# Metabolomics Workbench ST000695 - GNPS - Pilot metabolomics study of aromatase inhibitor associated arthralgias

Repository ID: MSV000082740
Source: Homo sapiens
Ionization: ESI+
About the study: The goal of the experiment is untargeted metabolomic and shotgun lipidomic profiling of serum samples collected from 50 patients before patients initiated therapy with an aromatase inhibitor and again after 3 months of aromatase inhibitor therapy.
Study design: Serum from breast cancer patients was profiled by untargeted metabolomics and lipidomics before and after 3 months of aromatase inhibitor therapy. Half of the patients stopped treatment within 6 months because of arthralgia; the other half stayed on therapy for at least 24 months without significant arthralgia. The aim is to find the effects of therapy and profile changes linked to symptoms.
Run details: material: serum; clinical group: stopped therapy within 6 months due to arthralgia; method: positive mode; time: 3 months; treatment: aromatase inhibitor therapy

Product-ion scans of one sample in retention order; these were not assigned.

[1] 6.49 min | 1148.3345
184.0733 109
597.4732 32
721.4783 65
746.5614 91
758.5649 996
759.5635 59
780.5480 999
781.5519 56
784.5907 38
1148.3329 400

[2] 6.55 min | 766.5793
184.0733 111
339.2894 62
625.5173 999
758.5640 105

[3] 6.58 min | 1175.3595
184.0733 124
758.5635 547
759.5696 110
780.5494 44
782.5667 212
783.5721 67
784.5817 999
785.5826 208
786.5850 50
806.5630 107
807.5718 98
808.5777 559
809.5844 45
1175.3557 136

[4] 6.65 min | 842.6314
184.0732 108
784.5833 999
842.6356 154

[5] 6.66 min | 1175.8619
184.0733 135
758.5684 370
759.5695 217
766.5752 122
767.5775 82
782.5665 149
783.5705 65
784.5811 999
785.5879 400
786.5800 52
808.5814 323
809.5809 169
1175.8578 84

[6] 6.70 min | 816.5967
184.0732 226
758.5676 759
816.5895 999

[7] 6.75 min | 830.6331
184.0728 120
647.4950 44
771.4880 50
772.5813 999
830.6320 163

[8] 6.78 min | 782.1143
184.0729 999
185.0761 55
598.4877 35
734.5634 170
735.5681 262
736.5751 137
759.5701 36
760.5812 253
761.5853 432
762.5861 154
772.5847 124
773.5853 149
774.5876 103

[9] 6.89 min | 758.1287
184.0734 999

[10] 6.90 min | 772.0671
184.0729 999
185.0746 113
599.5002 88
723.4883 118
724.4918 54
760.5793 751
761.5828 536
763.5849 40
766.5701 65
772.0732 138

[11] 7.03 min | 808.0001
184.0735 497
185.0760 43
786.5993 948
787.6015 999
788.6033 231

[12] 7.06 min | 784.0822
184.0734 999
185.0761 43
760.5864 41
761.5832 57
762.5827 54
763.5878 39

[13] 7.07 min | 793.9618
184.0732 999
185.0764 71
651.5303 63
652.5347 756
653.5422 90
758.5755 78
759.5761 91
760.5814 942
782.5706 106
783.5807 139
784.5802 314
786.5971 491
787.6043 137
788.5990 41

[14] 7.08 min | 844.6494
184.0736 108
786.5982 999
844.6476 173

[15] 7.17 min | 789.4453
184.0733 999
185.0761 343
186.0776 218
774.5988 111
786.5980 117
787.0682 41
787.6010 32

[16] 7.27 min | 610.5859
59.0626 181
264.2666 33
283.2691 10
311.2652 15
312.2596 37
313.2656 19
337.2738 18
338.2773 30
339.2790 31
534.5276 41
573.4864 15
575.4902 325
593.5042 28
610.5848 999

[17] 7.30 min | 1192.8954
184.0730 148
534.5275 63
759.6377 104
760.5780 80
760.6212 91
761.5927 100
786.5968 999
787.6011 600
788.6055 52
794.5964 71
812.6117 821
813.6149 466
814.6146 51
1192.8795 310

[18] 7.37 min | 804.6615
184.0718 216
663.5717 97
745.4598 30
746.5983 999
804.6569 286

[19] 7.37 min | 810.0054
184.0726 999
185.0744 43
626.5228 33
750.4975 56
784.5709 31
807.6225 34

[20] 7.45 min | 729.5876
294.3153 35
307.2976 55
308.3021 40
337.2726 999
338.2760 973
339.2881 49
340.2912 47
392.2900 500
393.2942 487
460.2813 58
461.2831 74
587.5402 45
588.5391 607
711.5471 71

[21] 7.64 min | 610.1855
221.0831 97
267.0009 72
281.0494 76
299.0624 32
311.2576 98
313.2741 256
337.2727 173
339.2874 171
355.0707 521
371.1013 35
415.0326 45
575.5021 641
593.5160 47
610.1848 999

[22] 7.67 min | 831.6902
184.0731 290
773.6450 472
831.6910 999

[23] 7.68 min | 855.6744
184.0738 80
795.6296 180
796.6171 57
797.6205 999
855.6646 322

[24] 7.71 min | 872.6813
184.0723 117
814.6275 999

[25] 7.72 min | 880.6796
184.0726 94
686.4369 99
822.6298 999
880.6855 219

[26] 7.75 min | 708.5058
439.2009 40
495.2619 160
551.3255 208
607.3890 314
663.4503 658
667.2333 176
708.5077 999

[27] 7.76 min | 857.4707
184.0730 190
195.0356 473
798.6359 36
799.6606 945
857.4799 999

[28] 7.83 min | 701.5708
59.0634 115
59.0834 16
184.0726 188
701.5694 999

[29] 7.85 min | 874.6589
184.0728 112
185.0760 6
815.6202 10
815.6572 6
815.6884 8
816.6428 187
874.6638 999

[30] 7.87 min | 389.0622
116.9680 250
134.9783 33
195.0359 999
371.0543 183
389.0622 54

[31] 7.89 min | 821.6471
184.0739 44
638.5789 93
762.5724 126
763.5978 218
813.6827 9
821.6425 999

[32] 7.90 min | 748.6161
184.0729 168
311.2945 7
607.5656 167
748.6160 999

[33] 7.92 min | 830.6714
184.0733 160
385.2723 33
772.6130 999
830.6691 539

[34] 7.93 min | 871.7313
184.0736 141
813.6803 999
871.7313 121

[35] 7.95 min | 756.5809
184.0737 29
263.2346 8
322.3444 9
335.3290 16
337.2744 262
339.2890 15
365.3074 11
418.3047 8
420.3239 163
460.2777 21
615.5673 99
738.5895 9
756.5815 999

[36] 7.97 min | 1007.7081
184.0737 112
813.6816 999
1007.7094 207

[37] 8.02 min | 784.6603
184.0731 361
236.2376 46
264.2680 193
586.5890 120
604.5988 431
622.6071 60
766.6495 999

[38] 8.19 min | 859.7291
184.0733 145
801.6796 999
859.7310 169

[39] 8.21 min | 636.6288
59.0619 106
59.0700 20
106.0828 17
264.2654 77
313.2733 79
337.2699 89
339.2922 98
339.3070 31
601.4826 14
601.5157 294
601.5605 27
618.6096 268
636.6371 999

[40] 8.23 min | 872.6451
184.0730 76
689.5807 43
813.5721 175
813.6645 23
813.6950 21
814.6827 533
872.6438 999

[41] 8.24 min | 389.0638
116.9679 237
134.9790 31
195.0356 999
371.0535 203
389.0654 61

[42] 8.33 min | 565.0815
195.0359 256
310.9968 49
329.0067 128
371.0535 999
565.0808 99

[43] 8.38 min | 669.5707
59.0621 999
624.6195 215
651.6257 657
667.3715 222

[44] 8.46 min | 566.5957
59.0627 204
195.0352 148
196.0447 15
281.2931 55
371.0432 42
372.0511 53
372.0701 191
549.5248 26
566.5974 999

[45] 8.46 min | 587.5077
59.0637 395
116.9709 58
195.0351 161
264.2642 25
531.3531 71
552.5034 150
570.4002 55
587.5151 999

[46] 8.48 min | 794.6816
184.0730 116
252.2736 14
264.2683 132
282.2750 8
495.4089 14
614.6119 27
614.6360 40
616.6282 31
632.6382 29
735.4910 11
735.5847 17
736.5611 8
736.5773 17
794.6808 999

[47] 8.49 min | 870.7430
59.0630 33
184.0717 58
264.2675 18
632.6176 46
632.6494 29
676.6142 51
794.6873 81
812.6137 394
812.7036 23
834.6762 17
837.6783 24
838.6880 18
852.7411 18
870.7470 999

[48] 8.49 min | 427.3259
118.9199 14
162.9438 51
162.9539 67
222.0181 49
264.2684 127
324.3229 183
376.4045 77
410.4034 53
418.3126 121
418.3395 81
427.3273 999

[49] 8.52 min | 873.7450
184.0729 145
815.6945 999
873.7438 145

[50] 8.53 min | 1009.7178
184.0735 111
815.6951 999
1009.7211 245

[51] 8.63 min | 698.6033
295.2276 85
369.3507 999
663.5734 126
680.6540 46
698.6031 705

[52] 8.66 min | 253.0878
59.0633 435
116.9683 633
134.9788 59
195.0367 999
253.0896 124

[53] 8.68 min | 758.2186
184.0737 116
221.0831 31
267.0031 16
281.0500 130
299.0616 31
326.9602 11
341.0163 80
355.0710 71
359.0229 16
415.0345 49
429.0874 78
503.1025 100
741.1917 13
758.2186 999

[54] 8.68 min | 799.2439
59.0640 99
184.0745 61
217.0162 219
411.0448 412
587.0492 22
605.0734 179
607.0399 15
760.5723 31
760.6102 23
781.0766 23
799.2422 999

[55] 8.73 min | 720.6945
59.0628 89
184.0703 34
369.3516 25
579.5363 107
626.6207 8
644.6233 27
644.6415 37
656.6281 12
703.4857 16
703.5627 24
720.6959 999

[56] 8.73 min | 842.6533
116.9693 74
124.9990 30
184.0733 644
185.0757 42
195.0360 999
630.6185 98
783.6147 37
784.5885 264

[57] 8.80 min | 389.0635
116.9684 248
134.9787 37
195.0362 999
371.0530 204
389.0644 64

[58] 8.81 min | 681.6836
250.2519 113
264.2701 208
495.2663 86
496.2703 95
551.3143 34
552.3252 114
552.3418 54
600.5986 104
608.3953 170
618.6173 999
636.5937 54
636.6249 362
663.6410 67
664.4567 714

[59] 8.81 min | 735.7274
184.0725 143
250.2549 49
264.2708 164
588.5960 30
600.6082 32
618.6140 999
636.6218 334
636.6586 31
735.7170 277

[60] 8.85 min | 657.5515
355.2917 135
356.2885 115
383.3134 846
384.3173 969
411.3443 118
412.3372 177
439.3655 101
439.3863 148
440.3818 461
496.4421 105
524.4797 316
551.5038 220
552.5071 999
592.3702 131

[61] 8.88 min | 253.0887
59.0633 419
116.9680 619
134.9786 55
195.0361 999
253.0899 100

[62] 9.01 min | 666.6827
59.0636 103
264.2669 28
278.2775 14
279.2908 18
298.3137 41
369.3526 21
607.5662 25
607.5999 21
608.6217 21
631.5610 32
631.5799 18
648.6414 185
649.3112 22
666.6818 999

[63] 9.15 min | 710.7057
59.0640 91
264.2704 45
265.2736 42
278.2848 27
279.2900 21
493.4242 63
629.6334 21
646.6451 27
647.6500 371
664.6293 31
665.6547 116
669.2376 24
693.4540 23
710.7132 999

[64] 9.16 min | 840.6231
184.0752 211
523.4664 44
645.6110 43
677.6357 84
677.6646 48
699.6522 43
763.4917 116
780.6086 54
781.5872 97
782.5655 999
805.7345 161
822.7442 46
823.6716 49
823.7173 77

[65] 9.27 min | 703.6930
184.0726 61
360.3485 44
509.2982 10
640.6188 107
662.3915 6
701.4390 8
703.6924 999

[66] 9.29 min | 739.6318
59.0600 20
59.0656 45
439.3599 56
521.4597 20
680.6115 192
680.6262 192
681.6250 277
722.5816 71
739.6354 999

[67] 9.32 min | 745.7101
88.0782 999
184.0661 148
184.0738 711
185.0784 148
195.0354 152
604.5292 267

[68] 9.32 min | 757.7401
55.0555 13
100.1133 387
184.0708 33
195.0417 12
337.2359 54
338.2410 39
338.2526 16
355.2460 30
356.2685 31
696.5736 27
697.5858 168
697.6154 13
755.1936 16
757.7369 999

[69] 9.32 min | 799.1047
184.0732 41
217.0179 634
262.2517 97
264.2726 91
411.0455 999
502.4987 59
518.4768 31
518.4948 106
542.5114 59
587.0642 41
605.0728 339
780.7125 278
799.0947 258

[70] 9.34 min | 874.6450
217.0171 420
680.6151 967
874.6407 999

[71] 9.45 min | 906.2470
59.0646 19
184.0754 54
221.0840 32
281.0494 52
341.0216 41
355.0713 146
359.0200 20
415.0370 19
429.0871 173
489.0422 33
503.1060 16
846.6042 13
888.6669 13
906.2532 999

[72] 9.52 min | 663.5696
277.2141 151
295.2257 296
369.3504 999
495.2713 42
551.3256 44
607.3898 46
663.5652 746

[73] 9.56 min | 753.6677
59.0642 89
521.4570 32
536.4689 11
559.4230 45
694.5220 125
718.3171 38
718.6689 13
753.6650 999

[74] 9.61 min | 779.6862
59.0629 76
221.0516 38
237.0413 41
473.3188 33
474.3302 74
492.3453 70
577.5156 38
578.5217 40
726.6042 82
744.6238 495
744.7095 27
761.7276 38
762.6199 100
779.6818 999

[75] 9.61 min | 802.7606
184.0731 248
503.4086 146
505.4247 210
517.4261 138
522.5249 289
540.5324 126
573.4755 99
573.4989 105
587.5031 85
601.5150 431
784.7460 148
784.7704 84
785.6589 98
802.7567 999

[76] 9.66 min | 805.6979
59.0635 114
184.0765 25
493.4190 54
500.6839 11
523.5339 12
575.5074 12
622.4885 60
746.4656 21
746.4907 21
787.7629 39
787.8018 14
788.7548 11
801.1459 11
805.7020 999

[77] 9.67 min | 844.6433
184.0715 154
521.4545 40
603.5271 58
786.5970 999
827.6707 84
827.7614 84

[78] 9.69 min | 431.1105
116.9685 117
134.9805 40
195.0355 646
237.0821 999
431.1064 47

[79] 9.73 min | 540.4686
69.0738 31
81.0726 43
116.9658 32
119.0843 24
195.0365 183
211.1574 32
213.1689 43
327.2145 27
328.2723 54
346.2502 55
403.3387 152
446.3907 23
522.5062 34
540.4683 999

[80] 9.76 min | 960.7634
59.0629 16
337.2614 21
615.4905 80
625.5176 19
647.4966 22
649.5176 494
651.5436 58
925.9196 23
943.7404 121
943.7924 62
943.8403 23
960.7714 999

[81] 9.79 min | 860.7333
545.4585 25
547.4708 38
549.4843 654
551.5010 305
573.4848 41
575.5026 35
577.5139 65
587.4645 38
843.7066 147
860.7260 999

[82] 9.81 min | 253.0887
59.0636 423
116.9684 650
134.9783 49
195.0365 999
253.0895 104

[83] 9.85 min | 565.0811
195.0356 209
310.9999 72
329.0068 138
371.0547 999
565.0889 78

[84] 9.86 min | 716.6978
59.0633 108
601.5045 33
716.6882 999

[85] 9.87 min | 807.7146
59.0633 105
184.0717 30
507.4351 5
508.4465 7
510.4630 13
536.4771 5
624.5291 7
748.4775 13
772.6642 8
807.7147 999

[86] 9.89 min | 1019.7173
116.9671 34
195.0356 902
673.5163 74
674.5202 29
674.5323 57
797.6664 52
825.6900 51
874.7033 52
959.6350 27
1019.7224 999

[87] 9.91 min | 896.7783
262.2256 33
263.2348 32
596.4726 62
597.4825 331
598.4889 776
599.4944 999
600.5049 593
601.5073 572
603.5214 31
861.7230 79
879.7308 878

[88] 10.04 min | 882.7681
197.0805 491
198.0847 191
561.4865 216
573.4836 66
585.4843 293
587.5018 299
589.5165 69
597.4879 218
599.5004 97
601.5176 181
623.5018 67
847.6953 94
864.8115 384
865.7028 999

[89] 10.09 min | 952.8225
100.1135 62
184.0718 14
371.0981 6
494.3987 6
495.4027 7
574.4920 9
576.5060 5
598.4813 8
758.5621 131
845.5516 6
935.6891 6
935.7643 11
949.7441 7
952.8242 999

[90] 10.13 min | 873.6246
551.4901 92
573.4789 205
574.4865 448
575.4924 858
576.4993 999
577.5081 590
578.5109 423
598.4878 215
599.4912 566
600.4993 629
601.5065 293
602.5112 274
838.7277 106
856.7350 984

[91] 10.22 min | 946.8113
269.2266 32
311.2370 49
339.2881 74
599.4996 131
601.5160 999
603.5345 31
623.4977 89
625.5144 490
627.5273 48
647.5009 259
649.5132 219
673.5151 76
929.7518 288
